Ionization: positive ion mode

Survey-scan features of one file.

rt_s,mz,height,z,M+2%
21,327.974,1.4e4,-,-
21,291.975,1.3e4,-,-
21,214.850,1.2e4,-,-
21,201.934,1.1e5,-,-
21,203.931,2.1e4,-,-
21,224.026,1.8e4,-,-
21,180.903,1.1e4,-,-
21,217.937,8.8e3,-,-
21,203.053,6.7e4,-,-
21,206.057,6.7e4,-,-
21,364.905,4.9e4,-,-
21,156.076,4.1e4,-,-
21,158.092,4.0e4,-,-
21,358.188,3.1e4,-,-
21,110.069,3.0e4,-,-
21,369.027,2.5e4,-,-
21,185.959,2.4e4,-,-
21,162.955,2.0e4,-,-
21,385.002,1.9e4,-,-
21,399.146,1.4e4,-,-
21,321.893,1.3e4,-,-
21,366.903,1.3e4,-,-
21,374.096,1.3e4,-,-
21,169.985,1.3e4,-,-
21,189.134,1.1e4,-,-
21,305.920,1.1e4,-,-
21,468.891,1.0e4,-,-
21,337.870,9.2e3,-,-
21,414.004,9.0e3,-,-
22,291.130,8.9e4,-,-
22,348.932,4.7e4,1,-
22,184.319,3.6e4,-,-
22,332.957,2.5e4,-,-
22,367.139,2.3e4,-,-
22,495.934,2.1e4,-,-
22,511.906,1.8e4,-,-
22,124.998,1.6e4,-,-
22,137.070,1.3e4,-,-
22,290.145,1.2e4,-,-
22,254.017,1.1e4,-,-
22,391.197,9.2e3,-,-
22,489.118,8.4e4,1,-
22,148.060,7.6e4,1,-
22,527.075,4.3e4,-,-
22,159.076,4.3e4,-,-
22,511.100,2.9e4,1,-
22,84.043,2.6e4,-,-
22,381.082,2.3e4,-,-
22,298.994,2.2e4,-,-
22,126.020,2.2e4,-,-
22,283.020,1.9e4,-,-
22,214.090,2.2e4,1,-
22,283.017,1.6e4,-,-
22,344.086,1.3e4,-,-
22,365.106,1.2e4,-,-
22,261.100,3.7e4,-,-
22,114.065,2.5e4,-,-
22,262.103,1.2e4,-,-
23,203.150,1.3e5,-,-
23,90.053,1.1e5,1,-
23,146.117,8.0e4,-,-
23,449.079,7.2e4,1,7
23,287.246,6.0e4,-,-
23,264.118,3.3e4,-,-
23,487.033,1.9e4,-,-
23,503.009,1.5e4,-,-
23,228.978,1.2e4,-,-
23,332.096,1.1e4,-,-
23,274.093,1.0e4,-,-
23,138.054,9.0e3,-,-
23,288.246,8.8e3,-,-
23,116.069,1.0e5,1,-
23,705.190,7.3e4,1,14
23,102.090,6.5e4,1,-
23,298.054,4.2e4,-,-
23,689.216,4.0e4,1,11
23,427.308,2.1e4,-,-
23,308.091,1.6e4,-,-
23,546.304,5.3e4,1,-
23,144.101,3.9e4,-,-
23,324.060,1.4e4,-,-
23,329.192,1.3e4,1,-
23,343.208,1.2e4,-,-
23,171.076,1.2e4,-,-
23,461.274,1.0e4,-,-
24,136.062,5.8e4,-,-
24,123.053,3.9e4,-,-
24,364.068,3.6e4,-,-
24,152.056,2.5e4,-,-
24,186.107,2.4e4,-,-
24,141.065,2.4e4,-,-
24,247.041,2.3e4,-,-
24,386.030,2.1e4,-,-
24,137.044,2.1e4,-,-
24,541.302,2.0e4,-,-
24,112.049,2.0e4,-,-
24,277.096,1.8e4,-,-
24,347.024,1.7e4,-,-
24,370.054,1.5e4,-,-
24,363.000,1.5e4,-,-
24,362.017,1.5e4,-,-
24,272.169,1.5e4,-,-
24,188.127,1.4e4,-,-
24,306.131,1.3e4,-,-
24,455.120,1.3e4,-,-
24,439.144,1.3e4,-,-
24,402.022,1.2e4,-,-
24,346.041,1.2e4,-,-
24,176.125,1.1e4,-,-
24,360.226,1.1e4,-,-
24,517.270,1.1e4,-,-
24,334.123,1.0e4,-,-
24,187.108,1.0e4,-,-
24,387.015,9.8e3,-,-
24,484.117,9.1e3,-,-
24,218.058,8.5e3,-,-
24,139.049,1.8e4,-,-
24,192.158,1.2e4,-,-
24,263.015,1.2e4,-,-
24,304.162,9.8e3,-,-
24,146.026,2.3e4,-,-
24,405.206,1.5e4,-,-
24,192.032,1.5e4,-,-
25,193.930,1.0e4,-,-
25,161.979,1.1e4,1,-
26,136.930,3.0e4,-,-
26,204.995,9.8e3,-,-
26,177.957,1.3e5,1,-
27,218.983,1.6e4,1,-
27,195.968,2.2e4,-,-
28,270.952,1.7e4,-,-
28,646.041,1.3e4,1,8
29,172.975,1.0e4,-,-
30,362.995,1.3e4,-,-
30,347.026,1.4e4,-,-
31,128.949,1.8e4,-,-
31,192.032,1.4e4,-,-
31,298.044,1.0e5,1,-
31,316.055,4.1e4,-,-
31,88.952,2.9e4,-,-
31,77.038,1.7e4,-,-
32,160.133,3.4e4,1,-
32,202.040,1.3e4,-,-
32,141.066,3.7e4,-,-
32,439.142,2.6e4,1,-
32,546.295,1.3e4,1,-
32,455.116,1.2e4,1,13
33,136.062,6.5e4,-,-
33,113.036,5.1e4,-,-
33,139.050,4.5e4,-,-
33,370.051,1.6e4,-,-
33,186.112,1.5e4,-,-
33,189.123,1.2e4,-,-
33,348.408,1.1e4,-,-
33,238.529,8.9e3,-,-
33,152.058,8.6e4,-,-
33,112.051,2.4e4,-,-
33,124.040,2.2e4,-,-
33,324.059,1.2e4,-,-
33,262.130,1.2e4,-,-
33,192.160,1.1e4,-,-
33,201.007,3.9e4,-,-
33,226.961,3.2e4,-,-
33,119.020,1.6e4,-,-
34,110.013,4.1e4,-,-
34,237.027,3.3e4,-,-
34,113.964,3.2e4,1,4
34,110.976,2.8e4,-,-
34,170.013,2.8e4,1,-
34,188.023,2.4e4,1,-
34,128.986,2.1e4,-,-
34,309.050,1.9e4,-,-
34,236.073,1.4e4,-,-
34,173.012,1.0e4,-,-
34,297.014,9.7e3,-,-
34,290.135,1.5e4,-,-
34,346.997,1.8e4,-,-
35,150.059,7.9e4,1,-
35,265.026,2.7e4,-,-
35,324.046,1.6e4,-,-
36,308.090,4.7e4,1,5
36,119.037,1.1e5,-,-
36,137.319,8.5e4,-,-
36,110.036,3.9e4,-,-
36,137.900,3.1e4,-,-
36,272.970,2.7e4,-,-
36,193.003,2.4e4,-,-
36,357.036,2.2e4,-,-
36,205.021,2.2e4,1,16
36,409.001,2.0e4,1,5
36,374.026,1.7e4,-,-
36,311.033,1.5e4,-,-
36,295.064,1.2e4,-,-
36,156.020,1.1e4,-,-
36,120.020,9.4e3,-,-
36,160.030,9.0e3,-,-
36,237.989,1.8e4,-,-
36,117.519,1.0e4,-,-
36,108.513,9.5e3,-,-
37,499.027,1.1e4,-,-
